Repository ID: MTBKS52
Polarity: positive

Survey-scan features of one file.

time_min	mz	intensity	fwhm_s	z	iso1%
16.39	615.564	3.7e1	12	-	-
16.39	510.497	3.7e1	9	-	-
16.39	643.578	2.5e1	3	-	-
16.39	533.482	2.0e1	6	-	-
16.39	558.498	1.8e1	4	-	-
16.39	136.023	1.7e1	9	-	-
16.40	690.682	4.7e1	21	-	-
16.40	605.567	4.0e1	4	-	-
16.40	570.594	3.8e1	4	-	-
16.40	561.510	2.9e1	14	-	-
16.40	598.630	2.3e1	4	-	-
16.40	383.284	1.9e1	6	-	-
16.40	197.978	1.2e1	4	-	-
16.41	616.569	5.8e1	5	-	-
16.41	551.529	4.3e1	9	-	-
16.41	563.526	4.2e1	19	-	-
16.41	537.513	3.9e1	12	-	-
16.41	686.660	3.4e1	4	-	-
16.41	626.549	3.1e1	8	-	-
16.41	694.709	3.1e1	5	-	-
16.41	599.515	2.5e1	2	-	-
16.41	697.645	2.0e1	4	-	-
16.41	464.400	1.4e1	4	-	-
16.41	568.571	6.3e1	5	-	-
16.41	630.585	5.7e1	5	-	-
16.41	600.547	4.1e1	5	-	-
16.41	441.309	3.7e1	6	-	-
16.41	687.647	2.6e1	3	-	-
16.41	613.176	2.4e1	6	-	-
16.41	681.705	2.4e1	5	-	-
16.41	518.464	2.3e1	7	-	-
16.41	528.554	2.1e1	3	-	-
16.41	640.209	2.0e1	4	-	-
16.41	616.149	1.7e1	7	-	-
16.41	399.307	1.5e1	4	-	-
16.41	509.487	1.4e1	4	-	-
16.42	678.684	5.2e1	11	-	-
16.42	540.542	3.7e1	3	-	-
16.42	537.505	3.4e1	4	-	-
16.43	630.596	5.3e1	14	-	-
16.43	676.662	5.1e1	5	1	66
16.43	638.650	5.0e1	6	-	-
16.43	616.579	4.9e1	9	-	-
16.43	539.529	3.7e1	3	-	-
16.43	555.441	1.7e1	4	-	-
16.44	593.573	4.4e1	3	-	-
16.44	574.531	4.1e1	12	-	-
16.44	659.624	3.9e1	7	-	-
16.44	624.195	3.2e1	5	-	-
16.44	643.592	3.2e1	3	-	-
16.44	670.633	3.2e1	4	-	-
16.44	638.222	3.0e1	7	-	-
16.44	575.523	2.7e1	3	-	-
16.44	583.597	2.7e1	6	-	-
16.44	559.510	1.5e1	4	-	-
16.44	571.596	1.4e1	4	-	-
16.44	149.025	1.3e1	8	-	-
16.44	741.711	1.2e1	3	-	-
16.44	750.542	1.2e1	5	-	-
16.45	589.544	3.7e1	3	-	-
16.45	615.133	3.3e1	4	-	-
16.45	520.479	3.2e1	7	-	-
16.45	549.516	3.2e1	7	-	-
16.45	584.618	3.0e1	5	-	-
16.45	215.130	3.0e1	9	-	-
16.45	684.638	2.8e1	7	-	-
16.45	714.677	2.7e1	11	-	-
16.45	555.568	2.5e1	5	-	-
16.45	691.701	2.4e1	6	-	-
16.45	541.552	1.7e1	7	-	-
16.45	362.932	1.6e1	2	-	-
16.45	557.484	1.4e1	9	-	-
16.45	470.462	1.2e1	7	-	-
16.46	642.589	4.7e1	11	-	-
16.46	674.653	4.5e1	4	-	-
16.46	226.956	4.3e1	6	-	-
16.46	597.627	3.0e1	6	-	-
16.46	338.347	2.4e1	4	-	-
16.46	758.730	2.0e1	6	-	-
16.46	545.475	1.8e1	8	-	-
16.46	692.699	4.5e1	24	-	-
16.46	628.573	4.2e1	5	-	-
16.46	273.163	3.8e1	5	-	-
16.46	146.979	3.5e1	5	-	-
16.46	143.958	1.9e1	9	-	-
16.46	304.981	1.6e1	5	-	-
16.47	652.666	4.5e1	3	-	-
16.47	605.578	4.3e1	8	-	-
16.47	813.517	3.4e1	4	-	-
16.47	629.569	3.1e1	8	-	-
16.47	539.523	2.6e1	4	-	-
16.47	710.665	2.4e1	4	-	-
16.47	103.959	2.2e1	17	-	-
16.47	102.090	2.0e1	6	-	-
16.47	639.216	1.8e1	5	-	-
16.47	513.520	1.8e1	4	-	-
16.47	486.498	1.7e1	9	-	-
16.47	259.151	1.7e1	7	-	-
16.48	702.677	4.8e1	3	-	-
16.48	631.592	3.8e1	7	-	-
16.48	614.545	3.6e1	5	-	-
16.48	639.654	3.1e1	4	-	-
16.48	514.521	2.2e1	4	-	-
16.48	170.096	1.6e1	9	-	-
16.48	124.089	1.1e1	5	-	-
16.49	579.564	4.1e1	10	-	-
16.49	603.556	3.8e1	5	-	-
16.49	587.523	2.9e1	16	-	-
16.49	338.339	2.8e1	10	-	-
16.49	559.488	2.6e1	8	-	-
16.49	535.490	2.4e1	5	-	-
16.50	576.543	6.1e1	8	1	60
16.50	696.646	4.8e1	4	-	-
16.50	512.518	3.7e1	7	-	-
16.50	617.577	3.7e1	6	-	-
16.50	689.670	2.9e1	5	-	-
16.50	510.507	2.9e1	8	-	-
16.50	556.583	2.9e1	6	-	-
16.50	701.651	2.6e1	4	-	-
16.50	611.518	2.2e1	4	-	-
16.50	532.479	2.0e1	5	-	-
16.50	533.490	1.9e1	3	-	-
16.51	582.591	6.2e1	4	-	-
16.51	607.589	5.3e1	20	-	-
16.51	659.611	4.3e1	6	-	-
16.51	586.531	3.6e1	13	-	-
16.51	601.540	2.7e1	3	-	-
16.51	508.482	2.7e1	5	-	-
16.51	719.709	2.6e1	5	-	-
16.51	708.751	2.3e1	2	-	-
16.51	729.686	1.8e1	4	-	-
16.51	112.086	1.6e1	10	-	-
16.51	186.980	1.3e1	5	-	-
16.52	644.614	5.6e1	5	-	-
16.52	661.639	4.7e1	4	-	-
16.52	647.623	4.1e1	13	-	-
16.52	526.529	3.9e1	14	-	-
16.52	704.694	3.8e1	16	-	-
16.52	642.597	3.4e1	3	-	-
16.52	496.474	2.4e1	3	-	-
16.52	699.650	2.4e1	4	-	-
16.52	383.282	1.6e1	4	-	-
16.52	754.734	1.2e1	5	-	-
16.52	769.687	1.1e1	3	-	-
16.52	324.330	5.3e1	4	-	-
16.52	614.559	3.9e1	3	-	-
16.52	560.512	3.9e1	10	-	-
16.52	625.647	3.4e1	5	-	-
16.52	754.712	2.0e1	5	-	-
16.53	674.648	4.7e1	8	-	-
16.53	129.989	3.3e1	11	-	-
16.53	512.525	3.0e1	4	-	-
16.53	471.333	2.4e1	7	-	-
16.53	669.605	2.3e1	4	-	-
16.53	598.510	2.3e1	6	-	-
16.54	637.633	4.9e1	12	-	-
16.54	609.607	4.7e1	9	-	-
16.54	663.658	3.9e1	9	-	-
16.54	611.628	2.9e1	6	-	-
16.54	744.691	2.1e1	3	-	-
16.54	399.307	1.8e1	6	-	-
16.54	544.484	1.3e1	3	-	-
16.55	676.655	5.1e1	6	-	-
16.55	546.502	2.8e1	4	-	-
16.55	518.478	1.9e1	10	-	-
16.55	622.434	1.2e1	5	-	-
16.55	173.082	1.1e1	9	-	-
16.56	658.620	5.6e1	17	-	-
16.56	588.543	4.9e1	19	-	-
16.56	226.954	4.7e1	7	-	-
16.56	730.682	3.1e1	4	-	-
16.56	523.492	2.7e1	9	-	-
16.56	430.917	2.1e1	4	-	-
16.57	619.588	4.6e1	9	-	-
16.57	670.618	4.6e1	4	1	66
16.57	690.688	4.3e1	4	-	-
16.57	654.597	3.1e1	4	-	-
16.57	700.665	2.9e1	4	-	-
16.57	683.635	2.6e1	4	-	-
16.57	545.486	1.6e1	5	-	-
16.57	678.678	5.9e1	7	1	57
16.57	621.608	4.6e1	6	-	-
16.57	655.604	2.6e1	7	-	-
16.57	498.495	2.2e1	10	-	-
16.57	506.459	1.9e1	8	-	-
16.57	479.323	1.6e1	3	-	-
16.57	406.335	1.3e1	6	-	-
16.58	652.650	6.0e1	6	-	-
16.58	706.693	4.7e1	10	-	-
16.58	628.576	4.2e1	7	-	-
16.58	556.571	2.6e1	10	-	-
16.58	186.147	1.7e1	12	-	-
16.58	611.180	1.7e1	3	-	-
16.58	236.986	1.2e1	4	-	-
16.59	265.965	5.8e1	6	-	-
16.59	551.527	3.9e1	28	-	-
16.59	720.713	3.8e1	10	-	-
16.59	577.540	3.8e1	9	-	-
16.59	684.647	3.7e1	11	-	-
16.59	615.551	3.6e1	16	-	-
16.59	572.512	3.0e1	8	-	-
16.59	512.510	2.7e1	7	-	-
16.59	561.507	2.6e1	2	-	-
16.59	537.518	2.5e1	5	-	-
16.59	217.104	2.0e1	6	-	-
16.59	776.741	1.8e1	5	-	-
16.59	359.231	1.7e1	11	-	-
16.60	690.675	4.8e1	6	-	-
16.60	593.583	4.6e1	8	-	-
16.60	617.568	4.4e1	8	-	-
16.60	510.498	4.0e1	14	-	-
16.60	677.675	3.7e1	5	-	-
16.60	686.643	3.7e1	5	-	-
16.60	598.624	3.1e1	6	-	-
16.60	696.650	2.8e1	5	-	-
16.60	182.190	2.6e1	19	-	-
16.60	102.083	2.6e1	2	-	-
16.60	547.499	2.5e1	12	-	-
16.60	112.088	1.6e1	23	-	-
16.60	442.313	1.2e1	4	-	-
16.61	633.609	5.0e1	12	-	-
16.61	581.587	3.9e1	7	-	-
16.61	534.507	3.4e1	4	-	-
16.61	687.654	3.3e1	5	-	-
16.61	362.927	2.7e1	12	-	-
16.61	197.974	1.8e1	14	-	-
16.61	504.454	1.7e1	6	-	-
16.61	171.150	1.3e1	9	-	-
16.62	666.660	5.0e1	4	-	-
16.62	605.569	5.0e1	11	-	-
16.62	589.548	4.3e1	3	-	-
16.62	680.677	4.3e1	4	-	-
16.62	565.551	3.7e1	3	-	-
16.62	673.640	3.4e1	14	-	-
16.62	612.642	2.7e1	5	-	-
16.62	103.957	1.9e1	15	-	-
16.63	582.595	6.3e1	19	-	-
16.63	722.702	3.5e1	5	-	-
16.63	698.650	2.8e1	7	-	-
16.63	496.483	2.6e1	4	-	-
16.63	625.630	2.4e1	3	-	-
16.63	487.368	1.9e1	7	-	-
16.63	511.502	1.5e1	5	-	-
16.63	593.578	4.8e1	14	-	-
16.63	600.537	3.8e1	10	-	-
16.63	522.508	3.7e1	3	-	-
16.63	103.960	2.1e1	5	-	-
16.63	542.555	2.1e1	7	-	-
16.63	571.482	1.8e1	4	-	-
16.63	541.555	1.7e1	6	-	-
16.64	649.644	4.4e1	10	-	-
16.64	656.605	4.3e1	21	-	-
16.64	597.609	3.4e1	8	-	-
16.64	215.126	3.1e1	14	-	-
16.64	584.600	2.9e1	3	-	-
16.64	532.478	2.4e1	3	-	-
16.64	520.272	2.1e1	3	-	-
16.64	482.464	2.1e1	4	-	-
16.65	167.035	5.5e1	4	-	-
16.65	524.517	4.0e1	10	-	-
16.65	631.586	3.6e1	12	-	-
16.65	642.590	3.1e1	5	-	-
16.65	471.325	2.4e1	4	-	-
16.65	639.563	2.0e1	6	-	-
16.65	484.485	1.7e1	5	-	-
16.66	665.653	4.5e1	7	-	-
16.66	689.667	2.3e1	6	-	-
16.66	760.731	2.1e1	4	-	-
16.66	541.544	1.9e1	9	-	-
16.66	355.283	1.7e1	6	-	-
16.67	676.663	5.3e1	7	-	-
16.67	600.545	4.1e1	4	-	-
16.67	261.149	2.1e1	4	-	-
16.67	610.176	1.4e1	8	-	-
16.68	783.575	5.0e1	4	-	-
16.68	562.524	4.7e1	4	-	-
16.68	619.602	4.2e1	4	-	-
16.68	659.628	3.8e1	11	-	-
16.68	671.620	3.4e1	10	-	-
16.68	611.633	2.0e1	4	-	-
16.68	709.633	1.9e1	5	-	-
16.68	762.726	1.9e1	5	-	-
16.68	759.713	1.7e1	3	-	-
16.68	536.516	4.5e1	19	-	-
16.68	565.542	3.9e1	8	-	-
16.68	617.561	3.8e1	6	-	-
16.68	631.595	3.8e1	10	-	-
16.68	539.531	2.9e1	14	-	-
16.68	535.494	2.4e1	7	-	-
16.68	185.118	1.2e1	3	-	-
16.69	704.710	4.2e1	5	-	-
16.69	371.311	4.1e1	3	-	-
16.69	526.535	3.2e1	4	-	-
16.69	699.640	2.2e1	5	-	-
16.69	723.683	1.8e1	5	-	-
16.69	397.289	1.6e1	3	-	-
16.70	732.706	3.0e1	4	-	-
16.70	714.686	2.9e1	6	-	-
16.70	508.485	2.9e1	8	-	-
16.70	583.605	2.8e1	5	-	-
16.70	399.298	2.0e1	4	-	-
16.71	568.577	6.2e1	9	-	-
16.71	674.650	5.6e1	5	-	-
16.71	619.587	5.1e1	6	-	-
16.71	645.602	4.1e1	7	-	-
16.71	273.168	3.9e1	8	-	-
16.71	586.535	3.2e1	4	-	-
16.71	625.636	3.0e1	4	-	-
16.71	537.512	3.0e1	6	-	-
16.71	613.539	2.7e1	4	-	-
16.71	711.676	2.0e1	3	-	-
16.71	514.537	1.9e1	7	-	-
16.72	678.679	5.1e1	6	-	-
16.72	644.610	4.8e1	4	-	-
16.72	591.563	4.7e1	12	-	-
16.72	534.500	3.2e1	3	-	-
16.72	561.515	2.7e1	8	-	-
16.72	583.486	2.1e1	7	-	-
16.72	304.977	2.0e1	4	-	-
16.73	554.563	5.5e1	10	-	-
16.73	746.720	2.8e1	4	-	-
16.73	612.557	2.7e1	4	-	-
16.73	752.714	2.3e1	5	-	-
16.73	217.099	1.9e1	5	-	-
16.73	545.481	1.8e1	3	-	-
16.73	497.487	1.5e1	3	-	-
16.73	301.155	1.4e1	6	-	-
16.73	611.187	1.3e1	5	-	-
16.74	576.545	6.0e1	17	-	-
16.74	664.672	5.4e1	6	-	-
16.74	538.524	5.1e1	4	-	-
16.74	548.519	4.1e1	4	-	-
16.74	182.192	3.4e1	17	-	-
16.74	569.581	3.3e1	11	-	-
16.74	583.590	2.8e1	8	-	-
16.74	697.645	2.7e1	4	-	-
16.74	365.893	1.4e1	5	-	-
16.74	607.599	5.2e1	4	-	-
16.74	657.597	3.3e1	11	-	-
16.74	556.571	2.9e1	3	-	-
16.74	598.625	2.7e1	6	-	-
16.74	136.024	1.7e1	9	-	-
16.74	570.473	1.6e1	5	-	-
16.74	529.438	1.3e1	4	-	-
16.75	637.642	4.0e1	3	-	-
16.75	669.621	3.9e1	3	-	-
16.75	572.517	3.4e1	3	-	-
16.75	875.682	1.3e1	4	-	-
16.76	574.531	4.8e1	20	-	-
16.76	704.697	4.4e1	6	-	-
16.76	651.645	4.3e1	8	-	-
16.76	589.540	3.9e1	6	-	-
16.76	518.464	2.0e1	7	-	-
16.76	494.471	2.0e1	9	-	-
16.77	690.668	6.0e1	2	-	-
16.77	562.535	5.4e1	9	-	-
16.77	591.553	5.4e1	15	-	-
16.77	658.621	4.8e1	9	-	-
16.77	579.564	4.6e1	28	-	-
16.77	627.563	3.0e1	7	-	-
16.77	549.514	3.0e1	10	-	-
16.77	709.625	2.3e1	4	-	-
16.77	517.450	1.5e1	11	-	-
16.78	582.587	6.3e1	12	-	-
16.78	642.592	4.4e1	5	-	-
16.78	734.714	4.3e1	4	-	-
16.78	628.563	3.8e1	6	-	-
16.78	641.579	3.2e1	8	-	-
16.78	535.489	3.2e1	6	-	-
16.78	430.910	3.0e1	7	-	-
16.78	691.687	2.8e1	5	-	-
16.78	570.593	2.8e1	6	-	-
16.78	547.494	2.7e1	4	-	-
16.78	625.656	2.7e1	4	-	-
16.78	770.732	1.7e1	3	-	-
16.79	662.645	5.9e1	4	-	-
16.79	630.592	5.9e1	9	-	-
16.79	624.631	5.8e1	4	-	-
16.79	540.550	4.8e1	34	-	-
16.79	522.508	3.8e1	3	-	-
16.79	102.128	3.1e1	23	-	-
16.79	555.460	2.4e1	4	-	-
16.79	521.474	1.9e1	7	-	-
16.79	506.469	1.9e1	5	-	-
16.79	539.167	1.7e1	6	-	-
16.79	383.282	1.6e1	4	-	-
16.79	649.634	5.1e1	10	-	-
16.79	635.623	5.0e1	9	-	-
16.79	546.499	3.8e1	17	-	-
16.79	675.651	3.6e1	7	-	-
16.79	512.516	2.9e1	8	-	-
16.79	359.231	1.3e1	5	-	-
16.80	672.633	4.9e1	5	-	-
16.80	661.638	3.9e1	8	-	-
16.80	513.521	1.8e1	5	-	-
16.81	617.577	4.7e1	8	-	-
16.81	665.671	4.0e1	9	-	-
16.81	561.503	3.1e1	6	-	-
16.81	731.725	2.5e1	7	-	-
16.81	457.325	1.6e1	5	-	-
